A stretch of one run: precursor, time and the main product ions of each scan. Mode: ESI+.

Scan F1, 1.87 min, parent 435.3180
strong (>30%): 435.3166
medium (5-30%): 57.0733 89.0592 121.0630 133.0859 147.0828 165.0315 183.0393 229.0031 342.7104 370.7277 379.0999 398.7745 426.8050
weak (<5%): 147.0187 165.0897 219.1310 277.2137

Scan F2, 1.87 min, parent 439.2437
strong (>30%): 439.2420
medium (5-30%): 133.0647 135.0794 199.1090 263.1328 310.2112
weak (<5%): 107.0857 319.1960

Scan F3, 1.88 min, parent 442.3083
strong (>30%): 271.1549 425.3239
medium (5-30%): 89.0546 133.0850 165.0884 221.1109 319.2679 349.6983 433.7755

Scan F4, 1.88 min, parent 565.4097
strong (>30%): 458.7891 565.4088
medium (5-30%): 133.0842 177.1128 235.1442 397.2543 450.2743 459.2912 547.3323 548.2712
weak (<5%): 73.0305 89.0619 100.1142 119.0862 175.0958 332.1396 466.2182 548.2533

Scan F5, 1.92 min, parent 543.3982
strong (>30%): 543.3994
medium (5-30%): 428.2683 436.7712 526.1576 526.3690
weak (<5%): 57.0717 133.0879 147.0787 508.1423

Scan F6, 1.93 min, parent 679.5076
strong (>30%): 679.5078
medium (5-30%): 662.4766
weak (<5%): 89.0594 91.0672 133.0840 135.0908 149.0977 177.1089 179.1071 209.1141 211.1272 221.1531 290.2509 291.2641 333.2842 334.2827 336.2858 379.3102 493.2989 549.3445 549.3752 550.3532 605.3994 606.4094 661.4737 662.4260 662.5208 677.3188

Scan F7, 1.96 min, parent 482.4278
strong (>30%): 283.1761 465.3813
medium (5-30%): 89.0613 133.0864 149.0959 177.0921 177.1131 241.1079 353.2276
weak (<5%): 135.0839 195.1275 239.1441

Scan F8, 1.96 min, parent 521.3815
strong (>30%): 406.2447 414.7577 504.2635 521.3836
medium (5-30%): 89.0617 133.0857 148.0733 177.1147 221.1385 448.2093 465.1841 510.3427
weak (<5%): 459.2835

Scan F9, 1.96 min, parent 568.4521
strong (>30%): 184.0720 510.3558 568.4559
medium (5-30%): 100.1140 104.1084 492.3456
weak (<5%): 439.1715 469.3425 533.2043 551.3017

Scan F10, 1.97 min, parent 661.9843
strong (>30%): 133.0868 177.1123 547.3513 589.3846 608.3821 645.4644 652.9494 653.4380 653.4578
medium (5-30%): 57.0722 89.0624 131.0684 219.1353 259.2041 283.1673 319.2704 353.2248 354.2202 415.2615 459.2860 476.3076 503.2987 591.3471 631.4479 644.9507 647.4550 652.9650 653.9615

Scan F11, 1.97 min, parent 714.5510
strong (>30%): 714.5494
medium (5-30%): 100.1135 532.3392 615.4225
weak (<5%): 131.0682 133.0877 133.1015 135.0758 163.1032 175.0914 177.1130 184.0717 191.0957 209.1155 219.1186 221.1387 235.1213 253.1365 277.2134 345.2356 592.9079 696.9913 697.4684 705.9592 712.1981

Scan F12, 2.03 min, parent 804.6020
strong (>30%): 804.6003
medium (5-30%): 591.3558
weak (<5%): 89.0610 133.0871 177.1105 221.1374 265.1597 277.2191 293.1201 309.1930 389.3319 485.3003 503.3036 547.3344 563.2665 675.4102 705.4784 769.4818 787.5005 787.5666 787.5892

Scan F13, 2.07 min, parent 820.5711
strong (>30%): 820.5742
medium (5-30%): 691.4385 691.4690 691.4794 764.5266
weak (<5%): 113.0887 113.0996

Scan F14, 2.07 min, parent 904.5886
strong (>30%): 904.5900
medium (5-30%): 896.0777
weak (<5%): 133.0833 175.0998 177.1094 191.0936 221.1404 233.1085 259.2132 520.3206 687.4435

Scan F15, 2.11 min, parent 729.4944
strong (>30%): 729.4904
medium (5-30%): 720.9761 721.4941
weak (<5%): 89.0619 131.0678 133.0856 175.0964 177.1131 265.1564 309.1845 388.2542 427.3120 564.3547 603.4054 620.4528 664.9265 665.4408 720.5005

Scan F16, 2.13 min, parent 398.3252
strong (>30%): 227.1270 269.1780 381.3036 398.3275
medium (5-30%): 121.0691 133.0886 165.0918 207.1392 283.1921 325.2357
weak (<5%): 57.0696 77.0403 85.1046 89.0615 120.0864 139.0771 163.1094 275.1992

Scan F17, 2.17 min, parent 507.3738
strong (>30%): 377.0939 378.0922 434.1565 490.2194
medium (5-30%): 147.0206 321.0275 322.0289 433.1518 498.8610
weak (<5%): 165.0306 175.0183 241.0608

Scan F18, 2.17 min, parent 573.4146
strong (>30%): 564.9002 573.4155
medium (5-30%): 133.0848 177.1108 432.2936 453.1783 459.2768 520.3265 564.3608
weak (<5%): 57.0711 87.0471 89.0620 147.0771 191.1046 221.1438 259.2095 283.1796 327.2102 344.2239 371.2359 388.2415 415.2566 459.3042 476.3057 503.3204 532.1718 556.3851 565.4041

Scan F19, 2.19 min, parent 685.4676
strong (>30%): 685.4650
medium (5-30%): 133.0848 177.1104 676.9526
weak (<5%): 89.0594 233.1926 265.1243 277.2112 283.1196 319.2110 333.2742 388.2573 432.2628 433.2978 441.2815 451.2998 471.3337 488.3517 620.8759 625.2321 664.4539 668.4346 677.4433

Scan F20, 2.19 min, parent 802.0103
strong (>30%): 802.0090
medium (5-30%): 133.0857 143.1505 233.1891
weak (<5%): 165.0977 184.0718 277.2148

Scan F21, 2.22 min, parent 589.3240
strong (>30%): 403.2313 459.2940 460.2980 516.3608 571.4183 572.4236
medium (5-30%): 89.0608 121.0647 133.0860 165.0910 177.1114 209.1164 221.1503 222.1550 265.1788 277.2148 333.2794 334.2814 404.2372 515.3565
weak (<5%): 147.0800 178.1195 233.1891 266.1819 278.2188 315.1802 589.3206

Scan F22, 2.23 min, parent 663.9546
strong (>30%): 647.4351 663.9545
medium (5-30%): 89.0607 133.0857 177.1120 277.2123 535.3033 654.9267 654.9479 655.4419
weak (<5%): 131.0685 175.0972 221.1316 233.1927 239.1066 239.1519 259.2068 303.2359 476.3112 491.2773 543.3298 565.3686 599.3876 609.3782 620.4368 645.9323 646.4269 646.4705

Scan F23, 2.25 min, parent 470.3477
strong (>30%): 267.1238 285.1331 470.3450
medium (5-30%): 147.0809 209.1243 323.1841 323.1976 341.1922 379.2516 397.2745 435.2965 435.3165
weak (<5%): 103.0392 121.0632 135.0822 165.0916 223.0883 271.1539 452.8355

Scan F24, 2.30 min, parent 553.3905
strong (>30%): 239.1449 544.8760 553.3957
medium (5-30%): 419.1872

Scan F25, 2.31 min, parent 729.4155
strong (>30%): 729.4202
weak (<5%): 87.0423 89.0634 133.0872 159.0799 175.0966 177.1147 207.1023 239.1478 257.1846 277.2214 278.2224 283.1736 283.2116 319.2324 325.2305 327.1926 359.2181 388.2557 476.3036 488.3794 565.3679 647.4443 653.4089 671.4373 711.9761 713.4381 720.9714

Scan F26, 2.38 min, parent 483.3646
strong (>30%): 427.3036 483.3658
medium (5-30%): 121.0690 133.0840 277.2220 315.1688 315.1856 342.3058 342.3205 371.2421 371.2577
weak (<5%): 89.0558

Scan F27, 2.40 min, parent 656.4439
strong (>30%): 583.2443 639.3091
medium (5-30%): 277.2121 526.1757 527.1735 582.2449 620.2720 639.3563 647.9086
weak (<5%): 175.0800 259.1722 338.0266 395.0957 576.4088

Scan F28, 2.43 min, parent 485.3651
strong (>30%): 468.3362 485.3699
medium (5-30%): 133.0830 187.1403 239.1459 476.8385
weak (<5%): 476.8667

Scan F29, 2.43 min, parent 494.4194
strong (>30%): 494.4188
medium (5-30%): 100.1131
weak (<5%): 83.0864 378.0970 492.8202

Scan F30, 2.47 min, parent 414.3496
strong (>30%): 228.1317 229.1324 414.3480
medium (5-30%): 121.0679 122.0673 227.1292 283.1933 284.1959 285.1955
weak (<5%): 88.1168 93.0701 123.0719 165.0878 166.0909 167.0948 339.2539 341.2474 341.2703 397.3250

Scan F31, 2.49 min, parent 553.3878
strong (>30%): 553.3873
medium (5-30%): 57.0706 213.0860 213.0955 359.2000 419.1731 424.2384 432.7549 433.2454 544.8795
weak (<5%): 88.1152 133.0803

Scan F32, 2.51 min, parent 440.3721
strong (>30%): 440.3713
medium (5-30%): 272.1580 384.2786
weak (<5%): 121.0632

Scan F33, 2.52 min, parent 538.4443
strong (>30%): 538.4449
medium (5-30%): 100.1130
weak (<5%): 83.0869 184.0682 536.7308

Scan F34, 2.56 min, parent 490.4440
strong (>30%): 473.3329 490.4457
medium (5-30%): 100.1137 278.2313 309.2131 310.2166 360.2120 361.2159 473.3682
weak (<5%): 133.0868 165.0935 195.1273 209.1234

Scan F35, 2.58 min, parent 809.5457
strong (>30%): 221.1196 233.1943 235.1301 353.2265 581.2307 637.2999 659.2861 689.2804
medium (5-30%): 147.0762 219.1083 233.1788 736.2880 792.5496

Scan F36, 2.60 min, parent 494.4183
strong (>30%): 494.4193
medium (5-30%): 100.1115
weak (<5%): 436.2944

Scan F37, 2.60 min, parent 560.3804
strong (>30%): 560.3847
medium (5-30%): 209.1141 360.2066 361.2131 430.2794 431.2973 473.3211 542.4069 543.4089 543.4392 551.8743
weak (<5%): 121.0672 147.0843 171.0815 233.1916 486.3471 486.7923

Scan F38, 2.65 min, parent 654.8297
strong (>30%): 581.2429 637.3048
medium (5-30%): 337.0243 393.0865 525.1801 638.3111
weak (<5%): 469.1176 582.2479

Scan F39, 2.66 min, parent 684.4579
strong (>30%): 684.4594
weak (<5%): 89.0619 133.0872 147.0822 163.1123 223.0952 233.1871 277.2216 279.1566 283.1776 291.1901 303.2388 327.2003 352.7355 355.0773 429.2439 476.2983 526.1781 581.2358 583.2339 583.2612 585.3936 619.8860 634.4166 639.2943 643.3073 675.6938 675.9557

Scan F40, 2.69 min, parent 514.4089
strong (>30%): 315.1765 385.2589 514.4087
medium (5-30%): 121.0652 371.2377 427.2990 441.3178 497.3819
weak (<5%): 89.0570 133.0847 147.0782 163.1109 165.0888 177.1148 209.1149 221.1420 227.1308 235.1653 413.2881 415.2020 512.7574

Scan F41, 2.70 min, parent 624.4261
strong (>30%): 624.4231
medium (5-30%): 133.0849 277.2043 559.8534
weak (<5%): 57.0729 87.0468 89.0632 91.0570 103.0345 121.0633 129.0624 147.0846 165.0879 165.1024 175.0922 191.0955 191.1130 215.0923 233.1903 277.2153 389.3498 503.7885 506.8240

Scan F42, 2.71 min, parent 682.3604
strong (>30%): 682.3623
medium (5-30%): 581.2568 637.3009
weak (<5%): 553.2871 581.2333

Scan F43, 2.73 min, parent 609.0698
strong (>30%): 609.0751
weak (<5%): 233.1885

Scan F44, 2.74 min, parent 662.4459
strong (>30%): 662.4480
medium (5-30%): 653.9393
weak (<5%): 89.0611 131.0741 133.0869 147.0799 165.0914 175.0978 177.1119 233.1903 259.2093 275.2362 277.2133 279.1606 308.7088 309.2075 321.2401 337.1646 344.2232 371.2301 379.2540 573.3412 585.3828 597.8674 620.4428 634.4088 643.4241 645.4888

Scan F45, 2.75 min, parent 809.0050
strong (>30%): 809.0036
medium (5-30%): 277.2173
weak (<5%): 87.0404 121.0623 133.0856 147.0703 147.1002 149.0927 177.1181 184.0741 221.1440 233.1916 234.1994 250.1031 297.1702 543.3400 791.5394 791.5654

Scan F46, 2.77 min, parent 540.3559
strong (>30%): 540.3505
medium (5-30%): 88.1116 277.2177
weak (<5%): 57.0750 184.0760

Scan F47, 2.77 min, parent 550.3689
strong (>30%): 533.2815 550.3705
medium (5-30%): 119.0863 120.0885 309.1311 399.2009 413.1895
weak (<5%): 133.0657 532.3660

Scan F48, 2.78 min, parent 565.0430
strong (>30%): 565.0497
medium (5-30%): 233.1863 382.8426
weak (<5%): 89.0608 121.0643 147.0634 147.0797 177.1087 177.1275 233.2014 275.2002 277.2210

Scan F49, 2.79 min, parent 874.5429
strong (>30%): 874.5527
weak (<5%): 147.0763 277.2187 531.2773 691.4551 857.4343

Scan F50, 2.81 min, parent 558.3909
strong (>30%): 541.4034 558.3937
medium (5-30%): 57.0732 89.0615 177.1093 221.1393 259.2080 279.1565 321.2508 359.2161 415.2790 429.2851 437.7516 443.2869 457.3151 475.0251 485.3405 493.8175 493.8332 541.2630 549.8766
weak (<5%): 88.1164 133.0871 159.0839 265.1855 277.2144 279.1294 556.6264

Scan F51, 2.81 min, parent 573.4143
strong (>30%): 573.4164
medium (5-30%): 133.0890 452.7735 508.8369 556.4344
weak (<5%): 57.0740 89.0600 121.0647 165.0923 175.0988 177.1128 209.1268 261.2213 277.2159 297.1825 311.6916 359.2045 360.2083 389.3433 416.2747 427.3085 444.3025 503.3010 509.3224 556.4071 564.8861 564.9088 571.5819

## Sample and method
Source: Rattus norvegicus
Study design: Rats selectively bred for low (LCR) or high (HCR) running capacity were sampled at rest or after 10 minutes of exercise. Mitochondria isolated from gastrocnemius muscle were profiled by lipidomics-style LC-MS. The design compares exercise versus rest and the two lines.
Method: positive mode
Strain: low capacity runner (LCR)
Material: isolated skeletal muscle mitochondria (gastrocnemius)
Treatment: rest (no exercise)
Study: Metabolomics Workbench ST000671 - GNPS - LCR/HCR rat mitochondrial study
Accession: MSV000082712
